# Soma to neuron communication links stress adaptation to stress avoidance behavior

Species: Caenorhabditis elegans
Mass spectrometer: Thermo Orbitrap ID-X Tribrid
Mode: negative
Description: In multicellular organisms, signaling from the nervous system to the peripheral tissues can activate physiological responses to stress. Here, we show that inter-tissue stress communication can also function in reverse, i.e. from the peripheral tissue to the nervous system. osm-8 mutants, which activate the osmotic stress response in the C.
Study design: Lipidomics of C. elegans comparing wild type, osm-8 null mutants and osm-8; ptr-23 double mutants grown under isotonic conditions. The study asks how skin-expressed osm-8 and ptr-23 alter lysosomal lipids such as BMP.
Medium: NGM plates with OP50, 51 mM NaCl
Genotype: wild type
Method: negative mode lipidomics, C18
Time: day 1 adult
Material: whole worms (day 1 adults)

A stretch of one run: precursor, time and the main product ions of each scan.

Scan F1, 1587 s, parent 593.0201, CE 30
peak	Mass	abundance
1	100.9337	19
2	141.0168	100
3	158.9759	34
4	167.8695	19
5	183.0054	48
6	203.8482	22
7	265.0089	43
8	331.3402	21
9	336.9813	20

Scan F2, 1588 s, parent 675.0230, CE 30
peak	Mass	abundance
1	100.9336	31
2	141.0173	100
3	158.1415	37
4	163.9012	37
5	183.0070	45
6	265.0109	31
7	416.7908	34

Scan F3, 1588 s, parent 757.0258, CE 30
peak	Mass	abundance
1	112.0634	65
2	138.9123	78
3	141.0172	100
4	183.0057	92
5	286.3147	76
6	315.1247	84
7	347.0159	73
8	428.0935	67
9	518.8545	70

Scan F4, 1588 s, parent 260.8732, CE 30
peak	Mass	abundance
1	58.4896	20
2	59.0139	52
3	64.8643	17
4	87.0089	18
5	144.6466	16
6	260.8732	100

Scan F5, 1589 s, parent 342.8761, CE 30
peak	Mass	abundance
1	59.0140	37
2	260.8731	100

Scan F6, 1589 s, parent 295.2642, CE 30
peak	Mass	abundance
1	121.8803	13
2	171.8796	13
3	295.2652	100

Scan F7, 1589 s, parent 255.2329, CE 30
peak	Mass	abundance
1	87.0086	1
2	154.9473	1
3	172.9580	2
4	173.0451	1
5	238.8692	1
6	239.8690	1
7	255.2330	100

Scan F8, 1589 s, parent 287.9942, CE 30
peak	Mass	abundance
1	59.0139	100
2	128.8568	12
3	227.9731	25
4	233.0163	13

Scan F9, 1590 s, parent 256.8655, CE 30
peak	Mass	abundance
1	57.0344	42
2	195.0720	35
3	240.8708	54
4	256.8655	100

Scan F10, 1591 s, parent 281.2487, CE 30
peak	Mass	abundance
1	116.9724	1
2	281.2487	100

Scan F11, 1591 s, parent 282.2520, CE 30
peak	Mass	abundance
1	59.0139	9
2	77.1067	6
3	101.0408	6
4	200.9448	100
5	201.0260	26
6	282.2522	93

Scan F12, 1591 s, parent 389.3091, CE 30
peak	Mass	abundance
1	52.2762	17
2	59.0138	100
3	133.4686	15
4	143.9913	20
5	262.4415	17
6	369.6312	16

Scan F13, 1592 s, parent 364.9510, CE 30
peak	Mass	abundance
1	57.0344	2
2	59.0138	7
3	61.9883	8
4	72.9928	1
5	75.0084	2
6	87.0083	1
7	97.0656	1
8	99.0450	1
9	113.0606	1
10	118.9692	2
11	119.0351	3
12	121.0290	1
13	141.0168	2
14	200.9448	100
15	201.0007	1
16	201.0253	55
17	201.0756	2
18	282.9486	22
19	283.0297	1
20	283.2645	3

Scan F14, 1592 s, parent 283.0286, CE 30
peak	Mass	abundance
1	59.0138	14
2	83.1182	7
3	144.9874	6
4	181.9572	5
5	200.9453	100
6	201.0252	59
7	232.0620	6
8	255.0209	7

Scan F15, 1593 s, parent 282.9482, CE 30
peak	Mass	abundance
1	57.0340	3
2	59.0138	21
3	83.0501	4
4	97.0649	2
5	99.0451	4
6	157.0351	2
7	200.9449	100
8	201.0254	71
9	201.0755	3

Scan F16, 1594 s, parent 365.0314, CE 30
peak	Mass	abundance
1	50.3354	13
2	52.2429	10
3	52.4488	10
4	57.8648	9
5	61.8818	16
6	68.6210	10
7	119.2723	10
8	200.9453	100
9	201.0257	56
10	282.9485	25

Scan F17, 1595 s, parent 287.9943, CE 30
peak	Mass	abundance
1	53.4186	6
2	59.0138	100
3	64.2276	6
4	74.3177	7
5	98.2985	8
6	227.9750	14

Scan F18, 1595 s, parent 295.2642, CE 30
peak	Mass	abundance
1	122.9895	12
2	206.9373	12
3	295.2641	100

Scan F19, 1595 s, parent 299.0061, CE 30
peak	Mass	abundance
1	59.0139	29
2	86.0952	16
3	87.0090	27
4	217.0027	100

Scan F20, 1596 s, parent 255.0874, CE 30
peak	Mass	abundance
1	194.9277	100

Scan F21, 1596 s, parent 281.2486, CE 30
peak	Mass	abundance
1	116.9725	1
2	281.2486	100

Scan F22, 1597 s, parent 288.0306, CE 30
peak	Mass	abundance
1	59.0138	100
2	60.4751	6
3	69.5209	5
4	227.9725	11

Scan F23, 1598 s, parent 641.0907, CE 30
peak	Mass	abundance
1	83.0657	59
2	87.9756	60
3	94.9970	100
4	98.1101	63
5	100.9337	61
6	173.0250	69

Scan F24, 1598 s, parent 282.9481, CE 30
peak	Mass	abundance
1	59.0138	36
2	200.9451	85
3	201.0249	100
4	224.1118	11

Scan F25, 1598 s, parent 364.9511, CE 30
peak	Mass	abundance
1	59.0141	22
2	142.9449	19
3	200.9458	100
4	201.0250	97
5	236.2677	27

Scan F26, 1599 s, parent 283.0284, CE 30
peak	Mass	abundance
1	59.0139	19
2	200.9442	78
3	201.0253	100

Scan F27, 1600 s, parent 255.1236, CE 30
peak	Mass	abundance
1	173.0460	100

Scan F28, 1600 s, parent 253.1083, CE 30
peak	Mass	abundance
1	56.1532	84
2	100.0648	84
3	101.7951	87
4	116.7288	100
5	120.2403	92
6	127.8645	85

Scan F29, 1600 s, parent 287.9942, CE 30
peak	Mass	abundance
1	59.0138	100
2	144.0940	8
3	203.9741	10
4	227.9736	21

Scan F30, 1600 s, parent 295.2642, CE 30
peak	Mass	abundance
1	53.9567	12
2	117.8522	10
3	295.2646	100

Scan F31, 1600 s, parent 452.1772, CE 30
peak	Mass	abundance
1	61.9884	100
2	233.7737	26
3	272.9527	36
4	301.9498	25
5	323.0003	29
6	444.0521	31

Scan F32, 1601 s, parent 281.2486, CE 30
peak	Mass	abundance
1	116.9725	1
2	281.2487	100

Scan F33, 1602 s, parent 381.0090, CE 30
peak	Mass	abundance
1	51.9033	20
2	59.0139	18
3	61.9882	22
4	109.1259	16
5	217.0029	100
6	235.0004	14
7	367.7277	18

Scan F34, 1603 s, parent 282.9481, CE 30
peak	Mass	abundance
1	59.0137	46
2	73.0639	20
3	200.9466	71
4	201.0251	100

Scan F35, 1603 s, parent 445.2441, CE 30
peak	Mass	abundance
1	59.0139	100
2	75.9105	37
3	381.7480	48
4	393.9759	37

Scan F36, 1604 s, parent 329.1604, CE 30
peak	Mass	abundance
1	59.0139	100
2	64.9529	28
3	76.0274	34
4	87.0088	50
5	132.1017	28
6	143.0721	36
7	166.0436	28
8	309.1075	31
9	329.1638	66

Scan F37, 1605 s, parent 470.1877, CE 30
peak	Mass	abundance
1	61.9884	100
2	75.2223	26
3	181.3059	23
4	286.0771	22
5	362.0861	24

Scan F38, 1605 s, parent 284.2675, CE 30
peak	Mass	abundance
1	66.9286	9
2	70.1563	10
3	100.4906	9
4	110.5454	9
5	164.7034	9
6	187.3392	10
7	284.2679	100

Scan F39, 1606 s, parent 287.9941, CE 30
peak	Mass	abundance
1	59.0138	100
2	185.9625	9
3	227.9742	16
4	270.1244	8

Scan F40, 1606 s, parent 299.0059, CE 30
peak	Mass	abundance
1	59.0138	49
2	217.0024	100
3	218.0013	14
